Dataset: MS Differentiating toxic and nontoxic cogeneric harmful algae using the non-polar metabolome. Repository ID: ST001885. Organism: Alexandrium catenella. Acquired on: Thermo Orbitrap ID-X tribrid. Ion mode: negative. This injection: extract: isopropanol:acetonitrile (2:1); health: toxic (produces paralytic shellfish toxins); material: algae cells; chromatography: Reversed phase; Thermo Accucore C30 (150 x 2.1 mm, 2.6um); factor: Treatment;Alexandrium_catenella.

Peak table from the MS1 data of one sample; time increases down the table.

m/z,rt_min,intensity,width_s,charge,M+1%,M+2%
701.500,3.71,1.6e5,14,1,41,-
192.989,3.71,1.1e5,13,-,-,-
337.029,3.71,9.5e4,13,-,-,-
242.987,3.71,8.7e4,8,-,-,-
805.559,3.72,5.1e5,5,1,41,11
582.474,3.72,2.2e5,8,1,49,-
821.482,3.72,1.9e5,6,1,53,-
1239.652,3.72,1.9e5,3,1,59,-
806.498,3.72,1.8e5,6,1,57,-
815.453,3.72,1.3e5,4,-,-,-
695.525,3.72,1.1e5,3,-,-,-
519.027,3.72,1.0e5,17,-,-,-
451.039,3.72,1.0e5,7,-,-,-
1005.610,3.72,1.0e5,12,-,-,-
968.684,3.72,9.9e4,6,-,-,-
991.604,3.72,9.8e4,3,-,-,-
341.145,3.72,9.7e4,12,-,-,-
435.007,3.72,8.9e4,14,-,-,-
601.029,3.72,8.8e4,12,-,-,-
268.986,3.72,8.8e4,8,-,-,-
900.552,3.72,8.8e4,4,-,-,-
789.535,3.72,8.6e4,7,-,-,-
1013.514,3.73,3.8e5,3,1,56,20
969.510,3.73,2.6e5,4,-,-,-
608.246,3.73,1.2e5,3,-,-,-
423.007,3.73,1.1e5,19,-,-,-
241.011,3.73,9.6e4,13,-,-,-
696.451,3.73,9.5e4,4,-,-,-
1007.626,3.73,8.4e4,10,-,-,-
715.500,3.74,1.9e5,3,1,36,-
842.579,3.74,1.7e5,6,1,56,-
903.596,3.74,1.5e5,5,1,44,-
861.499,3.74,1.3e5,4,1,47,-
1035.496,3.74,1.3e5,3,1,90,-
811.464,3.74,1.3e5,6,-,-,-
863.600,3.74,1.3e5,4,1,49,-
885.585,3.74,1.0e5,3,-,-,-
1027.566,3.75,1.1e5,4,1,77,-
902.637,3.75,9.4e4,11,-,-,-
1071.633,3.76,3.8e5,4,1,75,25
719.483,3.76,3.6e5,4,1,48,-
1009.611,3.76,2.6e5,4,1,70,22
1043.561,3.76,2.3e5,4,1,81,-
906.632,3.76,2.1e5,4,1,61,-
809.498,3.76,1.2e5,4,1,65,-
811.479,3.76,5.2e5,3,1,56,17
1303.999,3.76,4.0e5,3,1,59,34
1566.093,3.76,3.4e5,3,1,85,-
635.453,3.76,3.3e5,4,1,35,-
794.488,3.76,2.9e5,3,1,41,-
815.532,3.76,2.4e5,4,1,47,97
714.491,3.76,2.3e5,3,-,-,-
887.514,3.76,2.3e5,6,1,56,-
933.505,3.76,1.5e5,4,1,53,-
181.087,3.76,8.6e4,4,-,-,-
626.482,3.76,8.4e4,6,-,-,-
609.521,3.77,2.8e5,4,1,36,-
732.482,3.77,2.7e5,4,1,42,-
748.498,3.77,2.5e5,3,1,44,-
949.567,3.77,2.2e5,3,1,66,-
830.535,3.77,2.1e5,4,1,47,-
1031.635,3.77,1.7e5,3,1,51,-
231.932,3.77,1.6e5,2,-,-,-
698.461,3.77,1.6e5,2,1,60,-
670.482,3.77,1.5e5,2,-,-,-
607.567,3.77,1.0e5,4,-,-,-
760.522,3.77,8.6e4,2,-,-,-
1197.680,3.77,8.5e4,4,1,60,-
765.516,3.78,3.8e5,4,1,47,-
1097.649,3.78,3.7e5,4,1,58,20
916.534,3.78,1.1e5,3,-,-,-
822.536,3.78,1.1e5,6,-,-,-
905.544,3.78,9.1e4,3,1,60,-
1759.193,3.79,4.1e5,3,1,113,79
1452.096,3.79,3.9e5,3,1,45,19
1451.093,3.79,2.4e5,4,-,-,-
914.589,3.80,1.6e5,9,-,-,-
888.552,3.82,1.0e5,5,-,-,-
784.574,3.83,2.2e5,6,1,51,29
785.558,3.83,1.0e5,3,1,63,-
879.595,3.84,3.3e5,8,1,45,19
1607.172,3.84,9.5e4,6,1,113,-
837.652,3.85,1.6e5,4,-,-,-
1519.086,3.85,1.6e5,4,1,68,-
851.623,3.85,1.5e5,4,-,-,-
838.643,3.85,9.7e4,5,-,-,-
173.436,3.86,1.9e5,6,-,-,-
716.487,3.86,1.4e5,4,1,30,-
538.449,3.86,1.4e5,4,-,-,-
1712.180,3.86,1.3e5,8,1,99,73
793.559,3.87,4.8e5,9,-,-,-
1544.161,3.87,1.9e5,4,1,112,50
784.560,3.87,1.4e5,7,-,-,-
776.517,3.87,1.4e5,6,-,-,-
746.543,3.87,1.2e5,4,1,55,-
1545.098,3.88,2.6e5,5,1,73,36
794.562,3.89,2.6e5,8,1,20,-
731.505,3.89,1.0e5,4,1,47,-
930.632,3.89,8.8e4,3,-,-,-
1543.084,3.90,2.9e5,3,1,108,-
